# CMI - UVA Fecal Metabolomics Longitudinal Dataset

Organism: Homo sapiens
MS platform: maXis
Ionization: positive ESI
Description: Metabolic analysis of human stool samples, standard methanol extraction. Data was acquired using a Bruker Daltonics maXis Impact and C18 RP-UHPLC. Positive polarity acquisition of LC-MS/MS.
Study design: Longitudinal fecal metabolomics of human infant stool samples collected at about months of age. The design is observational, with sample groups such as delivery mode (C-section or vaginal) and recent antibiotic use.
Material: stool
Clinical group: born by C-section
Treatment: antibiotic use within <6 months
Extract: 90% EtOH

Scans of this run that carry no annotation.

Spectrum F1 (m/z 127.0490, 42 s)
s, > 33 %: [127.0497]
m, 8–33 %: [84.9589,109.0365,110.0234]
w, ≤ 8 %: [83.0108,85.0826,98.9950,99.0451,103.8631,105.0391,111.0282,113.0034,116.9999,122.0227]

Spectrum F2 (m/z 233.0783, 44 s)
s, > 33 %: [84.9601,233.0780]
m, 8–33 %: [86.0954,98.9775,105.0307,117.0602,130.9609,143.0373,144.0016,146.9758,151.0738,164.9917,174.0784,174.9904,176.9812,181.0351,209.0111,227.0459]

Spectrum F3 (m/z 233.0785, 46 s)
s, > 33 %: [233.0816]
m, 8–33 %: [84.9610,100.9700,105.0351,118.9409,125.9873,128.9836,134.9793,143.0041,148.0452,158.9714,163.0275,163.9592,171.9776,208.9748,209.0241,215.1228,231.1961]

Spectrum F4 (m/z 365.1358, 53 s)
s, > 33 %: [365.1402]
m, 8–33 %: [126.0563,149.0593,164.0749,164.1055,168.1037,191.0243,230.1450,237.1012,281.1467,284.1368,293.0607,311.1622,329.1754,345.1848]
w, ≤ 8 %: [128.1092,139.0918,282.1548]

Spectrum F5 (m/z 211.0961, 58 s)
s, > 33 %: [105.0334,149.0585]
m, 8–33 %: [77.0373,81.0675,82.0628,84.9597,86.0982,98.9923,118.0791,121.1037,125.0738,145.0048,150.0651,168.9302,205.0350]
w, ≤ 8 %: [106.0904,151.1485,167.0758]

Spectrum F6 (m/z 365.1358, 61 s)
s, > 33 %: [281.1465,329.1747,365.1366]
m, 8–33 %: [86.0966,140.0717,164.1038,168.0644,180.0224,200.1242,201.1291,212.1288,230.1084,230.1316,236.0126,250.9617,283.1784,311.1588,347.1821]

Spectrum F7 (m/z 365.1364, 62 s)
s, > 33 %: [329.1720,365.1365]
m, 8–33 %: [86.0946,196.1348,200.1322,203.1383,212.1251,281.1527,282.1543,311.1609]
w, ≤ 8 %: [136.0306,152.1084,168.0695,199.1023,233.0760,312.1595,347.1812,348.1190]

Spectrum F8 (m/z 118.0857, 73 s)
s, > 33 %: [118.0865]
w, ≤ 8 %: [87.0273,93.0184,103.0529]

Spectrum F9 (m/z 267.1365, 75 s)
s, > 33 %: [120.0822,152.0545]
m, 8–33 %: [81.0496,102.0478,112.0875,129.1030,131.0797,136.0648,176.0533,204.1386,224.0177,258.0633]
w, ≤ 8 %: [84.9584,130.9967,149.0069,154.9751,239.0402,248.1236]

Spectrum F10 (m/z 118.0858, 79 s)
s, > 33 %: [118.0867]
m, 8–33 %: [99.0463]

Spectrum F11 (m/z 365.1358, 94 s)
s, > 33 %: [365.1391]
m, 8–33 %: [203.1393,281.1492]
w, ≤ 8 %: [122.0608,140.0742,157.0668,161.0768,204.1098,207.1118,226.9604,230.1365,241.0662,243.1014,249.0264,315.8778,329.1746,346.1674,347.1802]

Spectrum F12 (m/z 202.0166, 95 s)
s, > 33 %: [84.9594,118.9416,141.9567]
m, 8–33 %: [90.0576,90.9427,97.9706,98.9746,113.9637,125.0608,143.9951,147.0370,155.0061,159.9705,161.0213,166.0501,167.0700,191.0246,193.0966]

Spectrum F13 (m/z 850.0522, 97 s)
s, > 33 %: [807.9992]
m, 8–33 %: [675.9854,850.0471]
w, ≤ 8 %: [164.0297,212.9167,227.9273,229.1549,287.9334,471.1586,563.7502,563.9630,612.5345,635.9710,655.9807,658.0483,693.9885,808.9950,810.0262]

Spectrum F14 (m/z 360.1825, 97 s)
s, > 33 %: [105.0334,163.0768]
m, 8–33 %: [106.0366,164.0782,199.1438,208.9416,230.0598,323.1638]
w, ≤ 8 %: [81.0349,140.0703,149.0976,167.0329,200.9030,202.0712,206.9684,213.0604,341.2078,358.2288]

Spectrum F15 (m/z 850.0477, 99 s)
s, > 33 %: [808.0017]
m, 8–33 %: [212.9177,227.9249,245.9295,543.9690,809.0097,850.0547]
w, ≤ 8 %: [164.9580,173.9923,210.9199,228.9118,244.9372,247.9157,248.9111,249.8992,348.9839,563.9689,635.9720]

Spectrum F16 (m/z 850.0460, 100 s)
s, > 33 %: [808.0084]
m, 8–33 %: [248.9208,563.9601,809.0121,850.0527]
w, ≤ 8 %: [165.9365,188.9566,212.9179,223.0298,225.9282,227.9221,228.9147,231.9111,450.5170,480.0778,543.9742,676.0034,809.9964]

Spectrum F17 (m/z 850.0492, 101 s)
s, > 33 %: [807.9996]
m, 8–33 %: [227.0019,228.9160,248.9173,319.9349,366.9614,398.8489,543.9666,563.9679,655.9835,675.9853,745.1359,809.0043]
w, ≤ 8 %: [225.9301,245.9364,411.9504,485.0168,752.1435]

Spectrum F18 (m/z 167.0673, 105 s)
s, > 33 %: [84.9592]
m, 8–33 %: [111.0436,113.0892,120.0864,121.0877,125.9844,126.9712,130.9650,133.0373,136.0733,143.1055,148.9768,162.0037,163.0306]
w, ≤ 8 %: [119.9396,122.9765,149.0409,151.0719]

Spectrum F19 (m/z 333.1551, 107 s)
s, > 33 %: [149.0589]
m, 8–33 %: [105.0335,150.0637]
w, ≤ 8 %: [187.1425,188.1486]

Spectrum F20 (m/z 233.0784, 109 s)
s, > 33 %: [84.9596,233.0799]
m, 8–33 %: [86.0936,97.0641,105.0318,116.9633,118.9382,122.9815,125.9870,136.0743,161.9997,163.0261,166.9833,190.9944,196.0954,208.9822,214.1428,223.0526]

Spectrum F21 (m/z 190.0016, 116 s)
s, > 33 %: [84.9583]
m, 8–33 %: [102.9687,109.0659,120.0784,127.0727,134.1033,143.0009,143.9965,144.0943,145.0189,147.9883,161.0055,162.9680,163.0310,165.9987,166.0617,167.0334,178.9801]

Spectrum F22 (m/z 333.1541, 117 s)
s, > 33 %: [149.0594]
m, 8–33 %: [105.0335,150.0618]
w, ≤ 8 %: [201.0882,215.1388]

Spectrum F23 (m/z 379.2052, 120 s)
s, > 33 %: [196.0939,295.1653,343.1783]
m, 8–33 %: [152.0697,173.1302,218.9385,233.0520,244.0169,260.0197,280.9785,297.1499,297.1763,325.1788,329.9063,341.1744,347.9610,353.0144,360.1401]

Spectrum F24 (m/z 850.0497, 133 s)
s, > 33 %: [807.9969]
m, 8–33 %: [227.9245,228.9104,675.9811,809.0050]
w, ≤ 8 %: [125.9886,221.9483,233.9172,243.9412,245.9508,295.0771,319.9467,405.0170,440.0017,451.9527,523.9524,543.9551,850.0373]

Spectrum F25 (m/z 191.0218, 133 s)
s, > 33 %: [84.9597]
m, 8–33 %: [102.9704,145.0193,181.0374]
w, ≤ 8 %: [98.9658,100.9900,105.0312,106.0363,106.0658,120.9785,127.0040,133.9734,139.0723,144.0553,160.9526,163.0256,169.0179,175.0273]

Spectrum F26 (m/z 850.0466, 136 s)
s, > 33 %: [808.0046,809.0002]
m, 8–33 %: [164.9602,232.9213,242.8617,245.9355,248.9161,256.9722,258.9599,299.9305,563.9614,675.9863,850.0490]
w, ≤ 8 %: [175.9691,182.9315,227.9322,243.9404,809.9908]

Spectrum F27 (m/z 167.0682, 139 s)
s, > 33 %: [84.9598]
m, 8–33 %: [104.9803,105.0339,107.0669,116.9661,120.9655,125.9846,143.9901,145.0138,148.9776,162.0067]
w, ≤ 8 %: [102.9722,148.1104,155.0419,163.0266]

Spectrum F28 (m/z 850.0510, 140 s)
s, > 33 %: [807.9991]
m, 8–33 %: [245.9391,319.9326,809.0103,850.0411]
w, ≤ 8 %: [192.0051,212.9162,225.9331,228.9200,246.9163,248.9209,299.9332,411.9375,543.9617,646.6165,675.9798,677.4266,707.0612]

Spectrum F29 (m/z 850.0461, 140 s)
s, > 33 %: [808.0051]
m, 8–33 %: [245.9374,246.9196,319.9266,675.9847,809.0159,850.0432]
w, ≤ 8 %: [200.0125,228.9041,236.9571,340.9340,431.9456,536.4742,563.9822,583.9949,636.5378,809.8812,810.0238]

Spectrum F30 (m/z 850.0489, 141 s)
s, > 33 %: [808.0034]
m, 8–33 %: [154.9960,245.9352,247.9340,299.9304,675.9890,809.0063]
w, ≤ 8 %: [161.9447,167.9399,205.0741,206.0373,227.9259,240.8610,246.9200,248.9122,431.9465,452.9511,594.4494]

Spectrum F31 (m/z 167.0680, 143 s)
s, > 33 %: [84.9591]
m, 8–33 %: [81.0716,83.0883,105.0347,121.0846,125.9865,139.0723,143.9978,167.0689]
w, ≤ 8 %: [85.9581,102.9692,120.0842,120.9805,145.0164]

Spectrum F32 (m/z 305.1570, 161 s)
s, > 33 %: [137.0596,305.1576]
m, 8–33 %: [138.0603,205.0962]
w, ≤ 8 %: [84.0446,84.0824,86.0970,110.0586,146.0587,147.0621,188.0690,189.0788,240.1649,260.1416,270.1713,286.1618,288.1722,303.1360]

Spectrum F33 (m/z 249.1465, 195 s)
s, > 33 %: [249.1452]
w, ≤ 8 %: [84.9578,94.0653,105.0337,115.0567,120.0794,122.0839,123.0439,145.0691,149.0930,153.0706,156.0940,165.0177,181.0803,187.0801,214.1023,232.1395,233.1159]

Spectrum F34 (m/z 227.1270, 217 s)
s, > 33 %: [227.1249]
m, 8–33 %: [78.9953,95.0848,99.0786,105.0329,109.1029,125.0967,131.1063,149.0573,151.1131,153.0922,165.0273,167.0738,171.0964,180.1350,181.0387,189.1087,211.1403]

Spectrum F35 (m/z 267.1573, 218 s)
s, > 33 %: [267.1575]
m, 8–33 %: [95.0499,95.0820]
w, ≤ 8 %: [93.0755,107.0864,111.0846,120.0843,123.0774,127.0762,147.1110,149.0973,159.1011,179.0851,185.1121,207.1406,208.1079,231.1364,249.1468]

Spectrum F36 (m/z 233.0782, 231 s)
s, > 33 %: [233.0754]
m, 8–33 %: [91.0537,105.0328,105.0697,107.0472,110.1101,112.9912,121.0884,139.9505,173.9644,179.0912,186.9998,195.9462,199.0970,207.1479,210.2475,226.1182,229.0771]

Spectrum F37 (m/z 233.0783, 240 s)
s, > 33 %: [233.0783]
m, 8–33 %: [81.0327,83.0869,86.0951,119.0870,133.1035,137.0915,138.1285,139.1108,143.0030,146.0553,157.0750,159.0753,160.1170,163.0131,197.0112,213.1119,215.1048]

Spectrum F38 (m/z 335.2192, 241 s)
s, > 33 %: [335.2191]
m, 8–33 %: [333.2084]
w, ≤ 8 %: [95.0503,107.0836,123.0419,125.0947,148.0787,149.0610,150.0608,167.1302,168.1394,176.0691,222.0809,245.0712,273.1839,317.2110,319.2774,333.2586]

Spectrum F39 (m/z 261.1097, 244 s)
s, > 33 %: [261.1137]
m, 8–33 %: [119.0872,127.0719]
w, ≤ 8 %: [95.0490,108.0872,112.1136,113.0634,121.0643,130.0750,134.1043,137.0617,148.0753,208.1143,218.9284,219.1417,229.0709,252.1138,253.1630]

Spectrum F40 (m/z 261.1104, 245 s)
s, > 33 %: [261.1115]
m, 8–33 %: [81.0681,97.1006,107.0845,143.0856,172.0778]
w, ≤ 8 %: [95.0529,99.0492,120.0821,127.1113,159.1179,192.1762,197.0108,199.0659,228.2163,238.0451,251.1238,254.1288]

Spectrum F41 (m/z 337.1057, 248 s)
s, > 33 %: [335.2192,337.1052]
m, 8–33 %: [167.1296,168.1399,176.0715]
w, ≤ 8 %: [81.0707,110.0604,125.0967,130.0643,137.1014,139.1102,166.1217,169.1382,222.0767,222.1525,291.1852,301.1833,335.1730]

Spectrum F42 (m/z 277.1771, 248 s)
s, > 33 %: [277.1792]
m, 8–33 %: [81.0685,95.0846,121.1002,149.1295]
w, ≤ 8 %: [79.0535,91.0528,105.0718,107.0847,109.0691,110.1026,139.1098,157.0975,159.1154,214.1103,223.1246,235.1308,256.1116]

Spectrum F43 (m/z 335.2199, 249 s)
s, > 33 %: [335.2200]
m, 8–33 %: [333.2054]
w, ≤ 8 %: [105.0325,111.0429,123.0407,130.0632,131.0821,134.1048,149.0621,150.0623,151.0963,165.1314,167.1325,168.1396,176.0742,222.0724,223.0914,333.2629]

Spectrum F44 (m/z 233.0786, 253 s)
s, > 33 %: [233.0802]
m, 8–33 %: [77.0171,108.9973,131.0851,135.0855,146.0973,162.0811,178.0037,192.1105,193.9735,209.1095,211.1221]
w, ≤ 8 %: [97.9681,122.0945,146.9913,163.0940,221.1938,229.0237]

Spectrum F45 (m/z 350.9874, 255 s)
s, > 33 %: [85.0646,107.0847,182.1557,206.1564,348.9919,349.1534,349.1998,349.2380,350.9919]
m, 8–33 %: [81.0681,95.0841,119.0839,183.1031,185.1313,254.1204,274.9798,276.9817,324.8424]

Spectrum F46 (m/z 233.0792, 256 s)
s, > 33 %: [233.0756]
m, 8–33 %: [83.0449,105.0310,132.0415,134.0553,135.0785,172.1344,193.0897,210.0942,210.1153,213.0942,223.0371]
w, ≤ 8 %: [144.9789,183.0690,191.0826,204.0258,206.1790,222.1182]

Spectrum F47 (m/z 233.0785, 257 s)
s, > 33 %: [233.0801]
m, 8–33 %: [85.1022,94.0734,95.0486,105.0323,117.0649,119.0862,121.1079,145.0634,147.0702,171.0354,187.9992,191.0923,195.8111,197.0925,217.1144,223.0886,228.1288]

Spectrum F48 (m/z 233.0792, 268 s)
s, > 33 %: [233.0801]
m, 8–33 %: [84.9618,91.0551,101.9830,102.9747,109.0665,133.0635,138.1265,139.0050,141.9936,149.0932,160.0559,161.0507,163.1082,173.0147,178.9876,203.1570,205.0825]

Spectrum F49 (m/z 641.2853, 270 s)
s, > 33 %: [227.0585,227.1288,245.0691,641.2860]
m, 8–33 %: [125.0948,171.0998,209.0479,263.0801,453.1830]
w, ≤ 8 %: [97.0991,171.0334,189.0446,189.1113,191.0369,228.0625,283.0848,301.0956,639.3591]

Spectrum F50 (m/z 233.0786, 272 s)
s, > 33 %: [233.0796]
m, 8–33 %: [105.0344,119.0044,121.1018,131.0761,138.0381,139.0515,143.0850,153.0444,155.1136,162.0727,179.1008,183.0556,200.2277,209.0901,213.1067,214.9859,222.0519]

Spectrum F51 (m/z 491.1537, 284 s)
s, > 33 %: [334.0966]
m, 8–33 %: [105.0332,149.0594,160.9908,179.0012,197.0125,335.0993]
w, ≤ 8 %: [77.0386,106.0364,150.0625,215.0227,371.0805,475.1069]

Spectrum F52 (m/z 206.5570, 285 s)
s, > 33 %: [105.0334]
m, 8–33 %: [77.0385,106.0364,160.9902,179.0023,197.0117]
w, ≤ 8 %: [79.0535,83.0493,91.0543,95.0506,116.9995,139.0752,150.1257,166.0834,177.1154,191.1127,198.0127,204.0521]

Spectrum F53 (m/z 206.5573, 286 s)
s, > 33 %: [105.0332]
m, 8–33 %: [160.9935,179.0007,197.0156]
w, ≤ 8 %: [77.0369,79.0522,94.0687,95.0479,117.0536,118.0028,120.0715,131.9760,147.9839,149.0596,150.1290,160.0441,187.1123,188.1338]

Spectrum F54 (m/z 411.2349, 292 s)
s, > 33 %: [411.2386]
m, 8–33 %: [93.0703,97.0649,107.0842,138.9166,139.1265,149.0552,213.1652,223.1728,258.1891,260.1161,311.1655,311.2691,347.1923,372.0817,409.2679]
w, ≤ 8 %: [123.1163,137.1042]

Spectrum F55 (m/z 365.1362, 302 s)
s, > 33 %: [365.1382]
m, 8–33 %: [91.0517,185.1318,247.1290,296.1118,363.2594]
w, ≤ 8 %: [95.0825,101.0200,142.0905,149.0571,149.1353,151.0027,160.1196,211.0589,229.0797,231.2110,245.1043,325.1690]

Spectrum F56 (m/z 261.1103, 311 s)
s, > 33 %: [261.1114]
m, 8–33 %: [98.1053,99.0444,105.0690,107.0873,142.9720,167.1033,168.0776,179.1308,187.0966,243.1396]
w, ≤ 8 %: [99.0787,137.1318,147.0399,161.0798,177.9949,233.0114]

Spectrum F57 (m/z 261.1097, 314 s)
s, > 33 %: [261.1121]
m, 8–33 %: [105.0672,107.0806,121.0603,125.0650,131.0893,135.1211,147.0734,159.1224,170.1036,190.9375,191.1060,198.0897,207.1365,232.1916,242.1920,245.1967,249.1011]

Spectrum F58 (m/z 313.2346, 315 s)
s, > 33 %: [149.0590,313.2372]
m, 8–33 %: [105.0331]
w, ≤ 8 %: [77.0392,79.0508,83.0858,95.0495,95.0833,109.0619,116.0615,121.1025,123.1151,135.1176,150.0655,269.1589,279.2291,285.2992,296.2961]

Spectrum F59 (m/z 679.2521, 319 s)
s, > 33 %: [337.1046,365.1370]
m, 8–33 %: [338.1086,366.1415]
w, ≤ 8 %: [121.1015,124.0782,145.0991,163.1117,179.0762,335.2150,338.2456,367.1432,677.3573,677.4301]

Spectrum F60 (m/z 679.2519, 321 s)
s, > 33 %: [337.1048,365.1372]
m, 8–33 %: [338.1101,366.1381]
w, ≤ 8 %: [83.0869,87.0447,95.0848,97.1008,99.0813,119.0873,121.1021,293.2057,381.2402,520.2863,675.3516,676.3710,676.4200,677.3791]

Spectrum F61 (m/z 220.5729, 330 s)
s, > 33 %: [105.0334]
m, 8–33 %: [160.9912,163.0755,179.0021,197.0115,209.0642,215.0202]
w, ≤ 8 %: [77.0380,91.0509,106.0363,117.0006,123.1187,134.1054,136.0887,180.0047,201.1351,204.9835,205.9727]

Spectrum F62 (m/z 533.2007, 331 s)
s, > 33 %: [362.1279]
m, 8–33 %: [105.0330,163.0756,301.1096,363.1310,503.1369]
w, ≤ 8 %: [160.9910,164.0792,179.0014,197.0130,215.0239,399.1111,504.1429,521.1490]

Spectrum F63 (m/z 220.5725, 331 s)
s, > 33 %: [105.0332]
m, 8–33 %: [77.0377,163.0732,179.0023,197.0123,209.0638,215.0220]
w, ≤ 8 %: [81.0326,106.0364,123.1059,147.8734,149.9845,150.9841,160.9910,164.0816,180.9692,212.9887,218.0717]

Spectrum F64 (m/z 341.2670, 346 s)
s, > 33 %: [163.0757,341.2667]
m, 8–33 %: [105.0335]
w, ≤ 8 %: [76.0398,77.0388,151.0113,153.9436,160.0729,161.0642,164.0753,168.0902,168.1131,212.0246,264.2718,279.2322,285.7035,339.2062,339.7099]

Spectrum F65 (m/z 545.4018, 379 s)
s, > 33 %: [545.4014]
w, ≤ 8 %: [89.0591,97.1017,119.0527,121.1051,139.0451,149.0968,153.0898,173.1437,190.0387,211.1340,227.1319,243.9325,363.2378,487.3650,525.3365,529.3737,543.3729]

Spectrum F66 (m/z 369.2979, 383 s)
s, > 33 %: [369.2979]
w, ≤ 8 %: [91.0569,98.9759,99.0821,99.1130,122.0671,166.1256,170.1158,187.9842,189.0243,227.0871,263.0833,323.0958,323.2842,333.2218,341.1828,344.1892,367.2830]

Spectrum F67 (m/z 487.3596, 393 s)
s, > 33 %: [487.3607]
m, 8–33 %: [95.0873,123.1148,485.1164,485.3225,485.3542]
w, ≤ 8 %: [93.0683,97.0640,153.0074,175.1502,183.1174,187.1072,210.1473,229.1469,241.0756,428.3658,484.3788,484.4180]

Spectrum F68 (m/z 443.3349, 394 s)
s, > 33 %: [443.3365]
w, ≤ 8 %: [91.0564,95.0859,124.0838,126.0992,129.0925,135.1116,149.0603,163.0275,225.1634,241.1577,309.2504,382.3488,425.3453,427.3513,441.2283,441.3210,441.3557]

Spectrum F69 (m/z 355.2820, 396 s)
s, > 33 %: [355.2846]
m, 8–33 %: [91.0536,95.0157,312.2915,353.2800]
w, ≤ 8 %: [79.0565,85.0994,95.0492,99.0622,105.0749,119.0857,121.0614,147.0815,148.0827,181.1549,257.2505,292.0808,294.2800]

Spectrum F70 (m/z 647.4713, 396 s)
s, > 33 %: [647.4714]
m, 8–33 %: [337.1042,338.1102,645.3994,645.4383]
w, ≤ 8 %: [99.0771,133.0983,151.1150,168.9037,171.1155,193.1010,262.2178,270.1277,307.1943,438.3431,463.3144,547.3701,644.4356]

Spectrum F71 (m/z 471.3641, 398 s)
s, > 33 %: [471.3680]
m, 8–33 %: [81.0692,109.0998,125.0586,143.0682,469.3418]
w, ≤ 8 %: [111.0795,121.0991,132.8760,159.1093,192.1792,193.9947,293.2906,453.3259,453.3570,455.3573,468.4092,469.2591]

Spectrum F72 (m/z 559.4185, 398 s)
s, > 33 %: [559.4208]
m, 8–33 %: [79.0535,557.3434]
w, ≤ 8 %: [81.0694,135.0874,139.0818,143.0658,175.1394,177.0868,183.1013,225.9444,246.0946,249.1557,261.1455,284.2068,345.1798,520.8243,521.3815]

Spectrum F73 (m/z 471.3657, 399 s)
s, > 33 %: [471.3643]
w, ≤ 8 %: [81.0698,83.0869,107.0837,113.0573,121.0635,125.0582,125.0953,137.1319,144.0775,159.0637,166.0881,223.1639,230.1637,293.2857,422.2357,453.3239,469.3306]

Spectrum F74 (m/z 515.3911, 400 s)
s, > 33 %: [515.3932]
m, 8–33 %: [81.0687,121.0630]
w, ≤ 8 %: [84.0870,107.0856,123.0437,127.1086,131.0842,156.0220,176.1469,187.1467,210.0884,233.0704,251.0705,254.1803,342.3123,375.8797,513.3518]
